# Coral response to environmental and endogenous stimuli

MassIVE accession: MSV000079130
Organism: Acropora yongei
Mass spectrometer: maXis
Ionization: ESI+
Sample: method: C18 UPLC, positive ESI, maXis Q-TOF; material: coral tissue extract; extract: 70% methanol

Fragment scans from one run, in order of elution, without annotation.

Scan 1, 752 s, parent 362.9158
strong (>30%): 90.9782 158.9646
medium (5-30%): 153.0513 158.9997 179.0374 179.1440 211.9917 223.0980 226.9519 230.0566 232.0562 233.0637 240.0516 242.0569 243.0271 307.1470 321.2388 361.1659

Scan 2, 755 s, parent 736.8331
strong (>30%): 226.9522 362.9254
medium (5-30%): 158.9618 174.9451 227.9556 259.9130 326.8935 369.2263 396.8818 430.9137 456.9391 502.9041 566.8663 566.8975 596.8770 703.1361 733.4944 734.4595

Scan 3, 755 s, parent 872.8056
strong (>30%): 226.9525 362.9277 566.9056 634.8893
medium (5-30%): 158.9666 270.9788 294.9388 298.6765 354.9053 362.9713 430.9135 498.8878 498.9228 511.2845 568.1274 599.8661 600.0172 770.8354

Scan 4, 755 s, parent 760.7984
strong (>30%): 158.9644 226.9544 336.9205 352.8934 362.9256
medium (5-30%): 90.9723 200.9517 216.9267 218.9196 242.9165 270.9820 310.9198 404.9133 405.9111 488.8780 496.1300 540.8843 758.6673

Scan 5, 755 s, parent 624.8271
strong (>30%): 200.9527 216.9226 226.9523 336.9276
medium (5-30%): 217.0616 218.9310 227.9574 228.9542 265.9669 285.1076 302.9842 325.0682 352.8935 434.8836 436.8931 469.2817 560.3935 621.4250

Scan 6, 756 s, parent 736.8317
strong (>30%): 158.9695 226.9523 294.9349 430.9235 634.8704
medium (5-30%): 243.9436 356.0826 362.9260 403.9438 420.8880 422.8879 466.2203 474.9451 481.5735 514.8804 541.8821 568.8947 591.2972

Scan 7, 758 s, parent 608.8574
strong (>30%): 200.9519 226.9521 336.9291 362.9256 404.9073
medium (5-30%): 135.0020 150.1310 253.1173 279.1805 307.1480 378.9148 401.9361 435.3672 447.9161 472.9017 540.8931 606.6840 607.2724

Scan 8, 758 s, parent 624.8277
strong (>30%): 158.9625 216.9279 226.9538
medium (5-30%): 115.0782 129.0636 132.9679 135.0045 169.9818 202.9518 265.9698 284.9123 309.1602 336.9271 385.2896 421.0202 425.1442 561.4626 622.6253

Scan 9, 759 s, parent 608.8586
strong (>30%): 200.9536
medium (5-30%): 129.9891 150.1286 158.9628 186.9987 189.0672 226.9553 243.9438 267.9662 268.9412 270.9776 298.3149 312.9016 325.1573 336.9257 375.1690 416.0286 447.9009

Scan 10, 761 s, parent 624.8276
strong (>30%): 158.9661 216.9249 226.9535
medium (5-30%): 200.9579 217.0054 218.9215 219.9352 237.0891 269.1402 294.9421 338.9370 340.3527 352.9010 354.8934 362.9277 366.9095 536.8768 542.8788

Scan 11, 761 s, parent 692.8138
strong (>30%): 158.9647 216.9273 226.9531
medium (5-30%): 160.9661 200.9515 218.9227 227.9611 285.1003 294.9490 311.3088 336.9337 352.8947 362.9249 430.9139 434.8896 502.8763 540.9099 664.3953

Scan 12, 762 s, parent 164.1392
strong (>30%): 134.0985 135.1052
medium (5-30%): 93.0588 103.0551 105.0710 106.0670 107.0705 118.0628 119.0749 120.0816 121.0891 133.0835 136.1080 148.1126 149.0869 149.1189 150.1220
weak (<5%): 146.0962

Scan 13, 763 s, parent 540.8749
strong (>30%): 200.9539 226.9551
medium (5-30%): 130.9881 135.0059 158.9630 173.0915 197.9743 201.9552 202.9576 203.0029 226.0783 239.9755 265.9682 269.9574 270.9720 305.1529 538.2571 539.1162

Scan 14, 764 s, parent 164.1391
strong (>30%): 134.0974 135.1047
medium (5-30%): 93.0711 103.0527 105.0656 106.0665 107.0732 115.0566 120.0813 121.0903 132.0879 133.8250 136.1065 146.0789 146.0967 148.1152 149.1199 150.1247

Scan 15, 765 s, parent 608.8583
strong (>30%): 200.9528 226.9503
medium (5-30%): 135.0017 137.0583 197.9725 201.9620 208.1987 249.1525 252.9616 265.9711 270.9756 283.2849 333.9574 336.9263 363.1508 465.0088 470.1642 605.5412

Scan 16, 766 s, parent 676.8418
strong (>30%): 226.9549 265.9652 336.9255 404.9140 472.9042
medium (5-30%): 200.9568 270.9792 271.9518 323.1469 362.9285 401.9342 407.9493 448.9371 474.9353 475.1444 540.8832 570.8674 642.4393

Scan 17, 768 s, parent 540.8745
strong (>30%): 200.9537 226.9486
medium (5-30%): 129.9851 130.9717 135.0045 136.0071 158.9597 203.0079 243.9401 244.9451 265.9525 267.0574 309.9122 334.2191 337.9221 399.8657 499.2802 539.2993

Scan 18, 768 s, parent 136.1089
strong (>30%): 120.0807 121.0885 136.1111
medium (5-30%): 104.0521 105.0581 106.0659 107.0728 117.0587 122.0916 134.0970
weak (<5%): 91.0560 93.0727 94.0641 95.0656 103.0161 103.0524 119.0785 120.8594

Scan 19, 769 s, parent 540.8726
strong (>30%): 129.9893 200.9513
medium (5-30%): 123.0439 135.0006 139.9692 158.9661 174.9545 226.9547 235.1461 243.9427 245.0692 270.9737 329.2488 333.2730 467.2502 501.3489 504.8174 506.7956

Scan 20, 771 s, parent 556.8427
strong (>30%): 158.9632 200.9570 216.9208 226.9511
medium (5-30%): 90.9507 148.9341 159.9693 218.9274 230.9290 243.9392 294.9404 305.1750 347.1174 349.3048 366.9036 372.1123 544.7598 554.8765

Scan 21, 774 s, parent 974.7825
strong (>30%): 226.9535 362.9283 430.9171 498.9041 566.8877
medium (5-30%): 158.9656 367.1781 431.9363 436.8624 499.9131 500.9272 567.8853 634.8707 635.8700 702.8679 770.8418 906.8144 912.7963

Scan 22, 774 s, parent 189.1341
strong (>30%): 134.0970 149.1221
medium (5-30%): 118.0646 120.0811 135.0998 136.1372 146.0981 148.1145 150.1227 159.0953 160.0984 173.1067 174.1168 187.1344

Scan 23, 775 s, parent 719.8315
strong (>30%): 226.9528
medium (5-30%): 151.0392 158.9666 176.0280 200.9592 211.0021 243.9370 270.9778 336.9234 340.2053 362.9247 378.9175 379.9269 401.9499 404.9632 447.9085 571.8694 651.4185

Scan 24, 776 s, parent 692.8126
strong (>30%): 216.9246 226.9515 352.8916
medium (5-30%): 158.9641 162.9945 200.9505 218.9179 219.0648 270.9775 294.9417 336.9234 354.8984 355.0011 404.9118 422.8820 434.9053 539.9045 638.8668

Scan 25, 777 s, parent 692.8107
strong (>30%): 216.9237 226.9518 352.8899
medium (5-30%): 158.9687 200.9524 284.9100 339.0278 339.1341 362.9315 362.9761 420.8868 430.9394 435.8810 472.9171 473.9126 570.8690 642.8521 690.6296

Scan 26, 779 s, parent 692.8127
strong (>30%): 226.9498
medium (5-30%): 46.9217 158.9656 197.1184 200.9535 216.9233 227.9624 270.9874 302.1024 315.8918 325.0655 336.9251 336.9535 352.8911 362.9217 374.0687 421.2214 505.2188

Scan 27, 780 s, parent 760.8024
strong (>30%): 158.9653 226.9515 352.8934 362.9258
medium (5-30%): 200.9523 216.9208 218.9151 265.9626 282.8929 336.9178 355.9056 420.8863 422.8747 463.2635 472.9001 488.8812 623.0557 638.8500

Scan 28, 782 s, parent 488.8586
strong (>30%): 158.9670 226.9551
medium (5-30%): 90.9783 140.9636 147.0026 159.9737 162.9387 163.0111 197.9740 200.9566 208.9503 216.9280 230.9332 294.9335 357.1898 371.1345 397.8140 421.2142

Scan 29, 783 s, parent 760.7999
strong (>30%): 158.9670 216.9272 226.9540 352.9005 362.9311
medium (5-30%): 159.9738 200.9531 304.1645 332.8989 354.9058 378.9081 403.1310 404.9162 420.8869 423.9555 539.3500 570.8797 680.8277

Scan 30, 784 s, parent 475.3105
strong (>30%): 123.0404 135.0051 135.0532 158.9692 200.9547 201.9569 203.0373 243.9290 252.8805 270.9792 305.2473 310.9727 336.1774 407.2920 417.3134 437.8758 442.2301 473.2742

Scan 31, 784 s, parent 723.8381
strong (>30%): 226.9520
medium (5-30%): 200.9534 294.9422 336.9216 362.9266 379.9231 404.9153 430.9146 472.9053 566.8906 589.1575 600.8517 600.8907 605.9162 608.8962 634.8853 685.4464 702.8853

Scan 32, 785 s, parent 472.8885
strong (>30%): 200.9538 226.9481
medium (5-30%): 90.9741 128.9597 134.9975 135.0160 158.9601 201.9552 209.0789 243.9441 294.3652 308.8072 309.1745 313.0216 321.1902 354.8714 359.1920 370.9988

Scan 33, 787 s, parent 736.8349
strong (>30%): 226.9529
medium (5-30%): 158.9643 294.9368 362.9299 381.2998 430.9167 431.9125 472.8975 498.8994 499.9042 566.8872 634.8753 654.8627 702.8601
weak (<5%): 199.9912 466.8953 568.9139 638.8483

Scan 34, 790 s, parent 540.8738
strong (>30%): 200.9528
medium (5-30%): 158.9649 226.9529 242.9277 310.9319
weak (<5%): 142.9423 239.9561 242.9393 246.9456 280.0947 295.9641 301.1289 306.8924 338.9214 354.8662 378.9139 423.2554 507.8095

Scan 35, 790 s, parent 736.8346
strong (>30%): 158.9643 226.9526 362.9248 430.9123 566.8875
medium (5-30%): 200.9528 227.9545 265.1193 363.9370 379.9009 381.3011 382.2980 432.8323 498.8994 499.9089 575.8783 603.8766 634.8741

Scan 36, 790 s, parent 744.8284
strong (>30%): 200.9536 226.9525 336.9258 362.9313 404.9124
medium (5-30%): 151.0488 158.9618 182.0940 268.9514 278.8936 338.9361 403.2672 430.9156 446.8982 472.9025 473.9124 650.8881 722.8152

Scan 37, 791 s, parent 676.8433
strong (>30%): 200.9525 226.9533 336.9255
medium (5-30%): 158.9637 177.9423 202.9883 255.1219 268.9490 299.9599 362.9260 378.9221 404.9160 430.9071 432.9159 446.8985 514.8917 514.9254 582.8809

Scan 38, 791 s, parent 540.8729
strong (>30%): 200.9546
medium (5-30%): 107.9710 123.0466 135.0042 158.9648 174.9340 201.9547 220.9426 226.9517 228.9536 242.9448 243.9458 268.9480 270.0124 305.9027 310.9281 339.1859 379.8279

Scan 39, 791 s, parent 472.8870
strong (>30%): 174.9541 200.9525
medium (5-30%): 150.1284 156.9863 158.9615 172.0950 174.8735 183.0622 205.1148 220.9426 226.9534 254.9058 316.8777 324.8951 351.7844 366.1609 370.1704 471.2958

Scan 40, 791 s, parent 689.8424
strong (>30%): 226.9551
medium (5-30%): 158.9655 191.0672 200.9511 202.0679 280.8950 288.9200 289.9188 336.9257 362.9233 369.1870 416.8637 420.8950 430.9145 472.8989 486.8767 540.8918 608.8879

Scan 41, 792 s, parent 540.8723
strong (>30%): 200.9548 226.9546
medium (5-30%): 135.0023 158.9630 198.9631 201.9540 242.9459 288.9197 292.8856 294.9430 308.9020 336.9275 374.8810 378.9169 386.8976 420.7476 446.9086 539.2834

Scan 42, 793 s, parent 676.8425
strong (>30%): 200.9541 226.9527 336.9274
medium (5-30%): 158.9657 201.9578 224.9758 270.9790 288.9156 288.9481 292.8924 306.9011 325.0793 337.9348 372.9068 378.9145 498.9159 576.8737 580.8612

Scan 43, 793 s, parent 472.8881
strong (>30%): 158.9643 200.9534
medium (5-30%): 198.9378 204.9218 224.9225 226.9533 242.9249 242.9334 266.9157 270.9331 288.9312 298.8934 305.8943 312.8918 366.8900 434.8866 457.2501 460.8764

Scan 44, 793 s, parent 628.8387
strong (>30%): 288.9234
medium (5-30%): 135.0069 158.9648 200.9562 218.9183 220.9334 226.9518 251.1365 263.9296 336.9331 356.9070 376.8757 399.8995 418.8810 424.8906 424.9188 502.9045 546.8336

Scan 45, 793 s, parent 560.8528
strong (>30%): 220.9379 288.9244
medium (5-30%): 137.0542 158.9652 197.0840 226.9547 227.9557 262.9185 267.0522 278.9118 280.8962 308.9125 311.8753 330.9145 331.9289 430.0692 529.4295 558.8074

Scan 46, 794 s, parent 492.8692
strong (>30%): 158.9648 220.9359 288.9229
medium (5-30%): 90.9741 210.9276 217.0497 223.0544 238.9500 278.9281 281.8873 290.8759 294.9016 306.8903 336.9509 348.8844 376.9178 395.8737 484.8687

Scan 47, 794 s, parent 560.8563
strong (>30%): 220.9369 288.9218
medium (5-30%): 90.9779 158.9636 210.9131 224.9398 226.9465 244.9803 270.1407 287.9507 292.9330 305.1774 340.1476 356.9025 414.8852 418.8713 447.2742 559.3008

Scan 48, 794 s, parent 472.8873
strong (>30%): 132.9933 142.9548 158.9653 174.9555 195.9454 197.0530 200.9525 220.9388 221.1207 257.1035 262.9279 264.8968 266.9348 266.9609 292.9030 299.1753 408.2599 450.8547

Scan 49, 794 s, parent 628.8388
strong (>30%): 226.9534 288.9230
medium (5-30%): 200.9518 220.9386 227.9525 242.9257 298.9068 356.9205 393.2370 403.1930 408.8955 409.8699 416.8739 418.8741 448.8834 542.8240 565.8147 620.7552

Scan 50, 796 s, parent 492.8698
strong (>30%): 220.9358 288.9184
medium (5-30%): 158.9613 200.9545 222.9376 230.9571 323.1536 332.8560 334.8087 338.9288 345.1304 376.9085 403.8470 408.8456 421.8687 426.8456 467.0448 491.3043
